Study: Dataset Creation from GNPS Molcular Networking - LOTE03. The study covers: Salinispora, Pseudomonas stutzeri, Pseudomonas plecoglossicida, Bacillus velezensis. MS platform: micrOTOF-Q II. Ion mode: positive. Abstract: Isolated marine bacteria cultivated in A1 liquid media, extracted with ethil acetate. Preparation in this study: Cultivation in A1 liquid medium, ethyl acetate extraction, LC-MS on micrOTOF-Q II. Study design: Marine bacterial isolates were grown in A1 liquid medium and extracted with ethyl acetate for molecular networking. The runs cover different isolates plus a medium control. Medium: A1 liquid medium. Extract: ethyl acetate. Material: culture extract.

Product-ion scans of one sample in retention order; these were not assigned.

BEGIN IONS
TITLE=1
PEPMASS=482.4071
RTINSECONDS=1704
132.0422 3
133.0856 3
283.1732 100
284.1743 12
285.1690 4
291.2324 2
427.3599 3
428.3613 2
447.3197 2
465.3756 10
466.4671 4
480.3229 2
480.4400 4
END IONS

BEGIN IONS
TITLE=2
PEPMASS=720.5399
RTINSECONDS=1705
291.2285 24
292.2307 13
310.2341 100
311.2485 15
335.2556 16
370.2570 47
443.2620 18
569.3991 49
570.3977 14
585.4443 86
586.4442 21
703.4999 31
704.4904 26
705.4901 15
END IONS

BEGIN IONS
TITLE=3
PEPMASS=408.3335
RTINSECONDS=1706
95.0801 44
97.0581 18
121.0184 20
227.1970 24
258.2038 23
270.2249 20
276.1945 100
311.2067 21
357.2651 20
372.2364 19
391.3414 60
392.3642 34
393.3329 32
406.2836 28
END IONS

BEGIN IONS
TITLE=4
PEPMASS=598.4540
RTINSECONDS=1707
255.2307 100
256.2302 22
339.2614 18
340.2686 12
383.2927 7
415.2793 7
545.4171 20
546.4371 7
563.4325 12
581.4341 27
582.4263 21
595.3909 7
596.3683 13
598.4590 29
END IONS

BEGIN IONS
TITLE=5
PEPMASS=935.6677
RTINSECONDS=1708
108.1109 62
282.1645 38
409.2087 38
423.2950 48
423.3862 43
486.2170 37
689.4664 37
719.4569 38
813.5461 46
814.5766 52
815.5853 78
846.6344 100
847.6133 67
848.6364 55
END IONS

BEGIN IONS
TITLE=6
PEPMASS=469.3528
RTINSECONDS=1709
107.0819 23
283.1584 27
286.1754 25
291.2359 67
303.2065 21
331.2543 24
415.3132 41
437.3019 28
451.3396 34
454.2867 21
466.5129 22
467.3134 100
467.4879 18
467.5625 19
END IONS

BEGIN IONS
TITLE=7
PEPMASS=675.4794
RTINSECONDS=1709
133.0828 40
285.2764 65
291.2342 52
295.6850 22
327.1927 20
329.3061 49
353.2170 31
399.2416 37
525.3794 100
526.3878 33
543.3796 24
583.4246 30
659.4794 82
660.4587 31
END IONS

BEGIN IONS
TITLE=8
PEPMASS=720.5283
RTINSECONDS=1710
291.2270 9
292.2326 5
310.2325 33
311.2368 6
335.2518 8
370.2595 7
443.2621 6
569.4013 25
570.4038 8
585.4444 22
586.4506 6
703.4973 19
704.4973 11
720.5273 100
END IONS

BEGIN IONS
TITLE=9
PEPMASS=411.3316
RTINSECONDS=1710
105.0672 13
107.0490 9
109.0892 7
267.1651 14
269.1866 34
270.1818 8
276.1864 10
311.2746 9
323.2373 11
375.3048 28
376.3125 24
393.3144 100
394.3103 22
409.3110 42
END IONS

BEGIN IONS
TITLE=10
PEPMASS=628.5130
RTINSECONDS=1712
273.2376 100
279.1713 25
335.2586 31
361.2862 26
379.3059 62
419.3372 61
477.3651 21
481.3395 20
611.4643 99
612.4719 32
613.4576 29
625.3940 20
626.3994 36
626.5038 29
END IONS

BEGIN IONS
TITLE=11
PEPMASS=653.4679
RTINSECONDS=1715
133.0903 26
283.2574 33
285.2694 100
287.1671 23
309.1838 32
329.3022 62
330.3067 35
353.2248 58
397.2603 36
509.4582 94
510.4561 67
511.4559 26
523.3489 25
651.4192 41
END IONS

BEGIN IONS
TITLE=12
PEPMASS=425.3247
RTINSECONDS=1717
149.0219 8
291.2341 11
365.1917 2
391.3525 5
423.3086 100
END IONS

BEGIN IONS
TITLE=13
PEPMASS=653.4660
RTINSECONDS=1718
133.0821 38
265.1634 27
283.2648 87
285.2797 87
309.2013 79
327.7628 36
329.3081 100
353.2228 51
371.2368 26
397.2420 60
435.3534 29
509.4611 68
510.4598 49
522.3362 30
END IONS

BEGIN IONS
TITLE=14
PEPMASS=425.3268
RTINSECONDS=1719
109.1039 2
149.0539 3
291.2273 9
292.2317 4
355.2835 3
373.3535 2
391.3575 9
407.3432 3
423.3068 100
END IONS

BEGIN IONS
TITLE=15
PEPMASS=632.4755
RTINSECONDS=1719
105.0617 16
291.2307 28
292.2339 14
335.2563 36
337.2006 16
355.2110 52
481.3555 43
482.3627 22
499.3644 13
539.3965 22
615.4434 61
616.4423 24
617.4455 16
632.4686 100
END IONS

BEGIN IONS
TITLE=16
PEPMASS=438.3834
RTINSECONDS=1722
105.0653 20
120.0443 18
133.0822 78
134.1012 17
252.0486 19
273.0371 38
291.2348 96
303.2435 25
341.3109 18
399.1735 100
403.3090 22
421.3446 97
422.3483 33
436.2823 26
END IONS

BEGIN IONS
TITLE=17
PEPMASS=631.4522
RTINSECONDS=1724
133.0844 43
285.2740 57
297.2207 57
329.2968 57
335.2537 46
353.2166 40
355.2122 98
395.3682 35
413.3799 88
414.3837 83
481.3455 79
502.2912 40
615.4444 100
629.3777 40
END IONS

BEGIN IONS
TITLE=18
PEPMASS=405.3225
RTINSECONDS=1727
95.0787 38
111.0075 21
112.0370 25
157.0063 19
255.2265 74
263.2813 20
277.2314 22
281.2509 24
283.2567 21
292.2143 26
318.2208 20
389.0751 20
403.2808 100
405.3282 93
END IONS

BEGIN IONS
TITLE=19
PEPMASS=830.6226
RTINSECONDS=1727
106.0849 5
115.0633 6
292.2031 9
313.2853 8
331.2459 7
345.2288 7
349.2516 6
357.1898 5
367.2811 8
421.2374 5
423.3247 5
797.3609 5
814.5840 17
830.6264 100
END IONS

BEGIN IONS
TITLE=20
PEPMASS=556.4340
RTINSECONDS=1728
272.1571 37
273.1459 23
290.1721 26
411.3610 25
412.3436 100
413.3545 27
423.3054 18
528.4289 35
529.4382 20
538.4258 82
539.4144 61
540.4208 23
554.4734 18
556.4359 65
END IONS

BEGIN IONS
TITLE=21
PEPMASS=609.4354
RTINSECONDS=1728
133.0797 24
265.1540 25
283.2575 100
284.2733 27
285.2876 54
309.1834 52
327.2114 27
329.3064 83
333.1923 25
353.2125 31
377.2043 23
397.2399 60
398.2404 28
592.3601 28
END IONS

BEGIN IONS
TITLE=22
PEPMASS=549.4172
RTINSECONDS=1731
115.0680 42
117.0884 100
291.2090 73
292.2297 30
298.3236 24
309.2208 22
349.2582 71
350.2422 40
367.2715 50
407.2889 80
408.2932 23
465.3476 54
546.4914 26
547.4541 75
END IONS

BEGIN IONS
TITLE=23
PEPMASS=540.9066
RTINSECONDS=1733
105.0616 8
271.1963 7
273.2329 8
325.2140 6
327.2047 8
349.2779 5
360.2401 5
383.3138 5
389.3182 5
393.2698 5
525.3821 18
538.3803 7
538.5922 100
539.3741 8
END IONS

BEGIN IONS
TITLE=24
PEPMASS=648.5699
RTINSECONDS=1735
119.0819 4
283.2631 11
305.2575 5
307.2578 4
335.1653 6
380.3307 57
380.4669 3
381.3271 18
509.4496 54
510.4578 13
511.4446 3
631.4452 3
646.4375 8
648.5699 100
END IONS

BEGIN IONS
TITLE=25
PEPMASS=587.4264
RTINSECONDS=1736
133.0854 38
285.2771 35
291.2294 100
293.1798 28
305.2443 31
311.1871 96
331.2616 52
349.2694 32
355.2157 44
437.3259 36
455.3367 37
495.3758 31
571.4196 87
572.4134 31
END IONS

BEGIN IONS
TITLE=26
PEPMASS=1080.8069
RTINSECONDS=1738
117.0860 8
349.2741 3
457.2795 2
465.3346 3
582.3912 2
599.4600 2
679.4283 2
726.0172 2
904.4168 2
1063.7759 3
1064.6993 4
1067.7784 3
1078.8596 2
1080.7990 100
END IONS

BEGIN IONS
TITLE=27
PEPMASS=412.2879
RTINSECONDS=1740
95.0772 17
107.0823 11
109.0929 9
269.1320 7
328.0840 9
336.2387 21
337.2688 9
354.2377 100
355.2472 48
369.1226 11
370.2933 8
382.3080 41
393.3253 10
410.3062 50
END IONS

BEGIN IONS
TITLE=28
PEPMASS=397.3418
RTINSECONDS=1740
98.0890 55
149.0306 24
273.1706 37
277.2036 53
291.2032 78
295.2363 70
305.2394 26
357.1454 100
359.3465 24
365.3195 34
379.3074 31
380.3269 34
381.3114 30
395.2783 57
END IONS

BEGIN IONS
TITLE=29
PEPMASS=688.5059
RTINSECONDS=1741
117.0862 41
118.0891 20
357.1447 58
407.3113 20
413.3500 21
503.3166 21
543.2943 21
549.4891 100
550.4827 46
599.3797 31
618.4636 22
655.4349 23
671.4164 25
686.5314 60
END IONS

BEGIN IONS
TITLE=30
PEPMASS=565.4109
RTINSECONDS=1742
133.0760 9
262.2502 9
298.3447 13
312.3206 7
353.2121 8
430.2033 9
431.2157 12
445.2402 19
489.2257 12
490.2249 8
504.2536 8
562.5638 8
563.2612 100
563.5386 11
END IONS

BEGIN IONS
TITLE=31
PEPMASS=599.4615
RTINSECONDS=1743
304.2306 41
307.2782 52
310.2272 52
322.2303 42
355.2185 39
370.2495 43
407.3291 43
413.2345 69
415.2592 54
549.4236 41
563.4186 42
581.4456 42
596.4222 42
597.5327 100
END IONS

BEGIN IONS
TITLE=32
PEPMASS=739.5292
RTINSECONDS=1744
101.0592 15
107.0844 16
310.2347 100
311.2368 33
341.3309 15
370.2560 42
395.3674 10
397.3672 11
399.1660 28
551.5139 12
599.4527 51
600.4654 46
737.4783 26
739.5186 27
END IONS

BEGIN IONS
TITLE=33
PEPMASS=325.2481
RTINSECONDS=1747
91.0422 36
95.0787 100
101.0348 51
117.0655 68
265.1618 37
273.2358 35
280.2025 37
291.2762 43
306.2587 26
307.2277 68
309.1453 41
309.2368 29
310.2361 33
323.2432 62
END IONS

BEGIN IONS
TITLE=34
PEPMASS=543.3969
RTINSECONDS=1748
105.0678 16
133.0893 18
285.1725 27
291.2421 20
293.1742 21
305.2458 100
306.2479 22
311.1820 68
335.2570 34
345.2703 33
411.3017 15
451.3360 23
527.3892 62
528.3954 28
END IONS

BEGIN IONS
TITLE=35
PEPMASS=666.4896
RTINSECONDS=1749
107.0806 22
115.0811 31
117.0848 39
281.2373 51
291.2101 31
311.3226 23
349.2532 58
351.2832 31
369.3291 25
407.3087 21
523.4653 100
524.4673 45
651.5833 22
664.5718 40
END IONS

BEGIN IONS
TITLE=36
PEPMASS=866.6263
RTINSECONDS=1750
148.1246 51
299.2517 66
300.2267 49
301.1325 47
328.2351 51
328.7352 48
370.2050 48
383.2303 68
405.3111 58
423.2944 100
481.2798 56
658.4708 84
708.6371 67
851.6034 62
END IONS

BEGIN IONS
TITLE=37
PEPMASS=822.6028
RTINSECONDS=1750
133.0738 14
273.0925 16
291.2353 13
367.3716 13
423.3096 83
424.3111 20
481.2826 23
551.4917 14
613.4445 35
614.4771 24
615.4230 19
671.4448 13
806.5672 24
822.5947 100
END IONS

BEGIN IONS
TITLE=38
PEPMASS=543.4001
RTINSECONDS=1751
133.0831 38
283.1749 25
285.2780 30
291.2325 41
305.2455 100
306.2599 19
309.1932 30
311.1825 57
327.1968 20
335.2562 27
353.2084 31
397.2451 20
527.3885 48
528.3958 25
END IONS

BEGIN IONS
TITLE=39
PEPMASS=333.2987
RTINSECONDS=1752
97.0557 36
104.0410 37
105.0645 45
107.0666 39
109.0498 53
109.1096 51
133.0782 34
277.1326 32
299.1992 30
310.8989 34
313.2757 56
314.2616 100
316.3010 44
331.1984 83
END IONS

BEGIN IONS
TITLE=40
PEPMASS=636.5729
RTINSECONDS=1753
291.2235 4
292.2346 4
336.2654 4
355.2113 5
356.2069 6
380.3279 53
381.3354 16
437.2605 4
482.3495 6
616.4534 6
617.4758 4
633.4672 13
634.4849 6
636.5713 100
END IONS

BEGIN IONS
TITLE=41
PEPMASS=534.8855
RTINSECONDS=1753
101.0534 22
270.3181 15
281.2451 16
357.1301 18
357.2478 12
371.2444 11
393.3104 11
401.1024 11
433.1554 15
514.4606 11
517.3066 12
532.3383 78
532.4477 47
533.3394 100
END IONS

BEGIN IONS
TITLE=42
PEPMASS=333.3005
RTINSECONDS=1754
95.0885 29
97.1049 35
105.0799 32
109.1014 35
121.0765 33
135.1104 37
161.1110 39
274.1943 33
275.1406 32
284.2035 57
285.2285 33
315.2493 45
319.2552 35
331.2336 100
END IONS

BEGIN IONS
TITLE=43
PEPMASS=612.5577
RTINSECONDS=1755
255.2325 6
283.2664 32
284.2649 9
355.0586 2
369.3470 2
415.2683 4
415.3590 5
433.3739 2
577.4966 2
597.4727 3
609.3842 4
609.4783 3
610.4032 5
612.5539 100
END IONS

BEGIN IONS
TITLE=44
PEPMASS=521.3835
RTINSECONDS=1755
117.0853 32
133.0855 36
283.1806 29
285.2844 24
309.2029 31
327.1824 24
329.3177 39
330.3065 25
453.4148 23
459.2838 28
471.4089 40
518.4459 34
519.3196 44
519.4464 100
END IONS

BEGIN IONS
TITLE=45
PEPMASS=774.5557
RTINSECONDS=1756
103.0369 23
133.0867 9
376.3112 9
423.3180 14
424.3196 9
455.2778 7
561.2984 36
562.3251 18
563.3109 7
577.5328 10
603.5239 19
605.5657 12
757.5209 8
774.5560 100
END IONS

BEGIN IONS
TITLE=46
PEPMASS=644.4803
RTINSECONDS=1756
103.0340 23
117.0863 41
267.1775 11
291.2067 14
349.2627 15
379.2546 10
407.2951 18
411.2174 10
429.2319 91
430.2407 13
625.4631 14
627.4688 17
641.5342 37
642.4896 100
END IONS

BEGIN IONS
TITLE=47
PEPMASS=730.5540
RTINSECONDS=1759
103.0346 37
273.2304 7
347.2868 6
463.3709 7
471.2769 9
473.2574 9
517.2869 100
518.2899 34
525.3904 7
589.5243 14
590.5190 8
591.5416 13
713.5273 17
714.5074 10
END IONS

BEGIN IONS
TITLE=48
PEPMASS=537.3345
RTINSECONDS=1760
273.2410 1
298.3541 2
326.2922 1
327.2014 1
357.2876 1
478.3376 2
491.4312 1
502.3193 1
521.4058 1
534.3552 2
534.4907 2
535.3649 4
535.4602 4
537.3315 100
END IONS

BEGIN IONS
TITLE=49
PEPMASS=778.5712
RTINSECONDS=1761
291.2336 7
292.2245 5
297.1812 5
305.2468 7
335.2484 6
336.2745 4
443.2479 7
569.4001 23
570.3993 22
605.5638 5
628.4333 4
761.5441 16
762.5223 8
778.5627 100
END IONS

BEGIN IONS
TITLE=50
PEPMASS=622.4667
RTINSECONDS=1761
115.0763 48
116.0698 48
281.1935 52
291.2236 51
337.2547 43
339.2921 48
349.2594 62
361.2476 41
367.2707 51
407.2882 80
523.3846 73
602.3571 42
607.3790 48
620.4503 100
END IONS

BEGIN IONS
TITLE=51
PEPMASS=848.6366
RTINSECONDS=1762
289.0810 45
291.1999 50
322.0133 50
350.2678 43
373.1778 60
385.2730 46
389.2728 58
398.2249 48
423.3231 100
443.3220 70
541.3276 52
549.4785 44
635.3828 64
636.3962 85
END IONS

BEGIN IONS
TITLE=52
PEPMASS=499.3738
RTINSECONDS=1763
105.0708 31
133.0842 60
291.2372 100
292.2299 27
305.2499 52
306.2598 22
309.1855 22
329.3035 33
349.2778 56
483.3649 44
496.4907 26
497.3177 23
497.4683 28
499.3678 48
END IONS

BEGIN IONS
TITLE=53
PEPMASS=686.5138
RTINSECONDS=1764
103.0334 14
133.0895 3
273.2549 3
379.3089 4
427.2516 5
473.2573 74
474.2621 19
475.2585 3
549.4923 3
666.5042 9
667.5141 4
669.5151 7
684.5156 8
686.5056 100
END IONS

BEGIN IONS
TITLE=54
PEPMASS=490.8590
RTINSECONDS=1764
91.0415 49
101.0665 47
102.1213 44
109.1175 42
116.0697 35
292.1541 37
357.1417 37
454.3127 38
455.3333 38
474.3269 49
475.3385 55
488.3620 64
488.4775 35
489.3198 100
END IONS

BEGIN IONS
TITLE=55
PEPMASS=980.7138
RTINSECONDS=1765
89.0508 8
117.1146 12
133.0818 8
283.2669 7
297.2035 6
320.1838 6
493.2858 6
810.5118 6
815.5543 7
963.6630 13
964.7095 14
965.7411 7
976.4198 8
980.6998 100
END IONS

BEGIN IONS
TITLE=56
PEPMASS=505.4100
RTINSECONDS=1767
135.0794 11
315.2332 33
337.2497 10
360.2585 13
380.2902 16
399.2906 28
411.3649 12
459.2553 11
459.3986 17
467.3368 10
489.2911 12
499.7426 11
502.3896 10
503.4211 100
END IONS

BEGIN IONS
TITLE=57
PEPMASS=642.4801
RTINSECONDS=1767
103.0342 14
117.0850 4
297.2059 3
323.1690 3
383.2302 9
385.2100 3
411.2194 6
429.2326 100
430.2381 18
431.2311 4
622.3365 3
639.5776 6
640.5671 8
642.4772 73
END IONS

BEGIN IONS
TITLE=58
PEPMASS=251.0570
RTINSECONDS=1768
95.0383 100
95.8925 11
96.0488 37
98.9791 20
105.0393 31
115.9497 22
121.1050 20
123.0722 27
126.0386 12
127.0493 22
132.0880 16
152.0681 28
153.0685 13
168.0435 33
END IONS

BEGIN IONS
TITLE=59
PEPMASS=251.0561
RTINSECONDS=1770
57.9912 12
95.0411 100
96.0042 25
101.0025 50
105.0639 46
107.0670 79
151.0826 68
153.0557 57
END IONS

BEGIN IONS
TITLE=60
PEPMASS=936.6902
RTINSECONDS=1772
134.1061 61
329.2854 67
364.1402 77
369.3568 53
410.2448 54
446.2729 51
513.3431 100
514.3820 51
531.4789 61
547.5084 73
550.3813 69
784.4903 72
920.6269 62
921.6437 66
END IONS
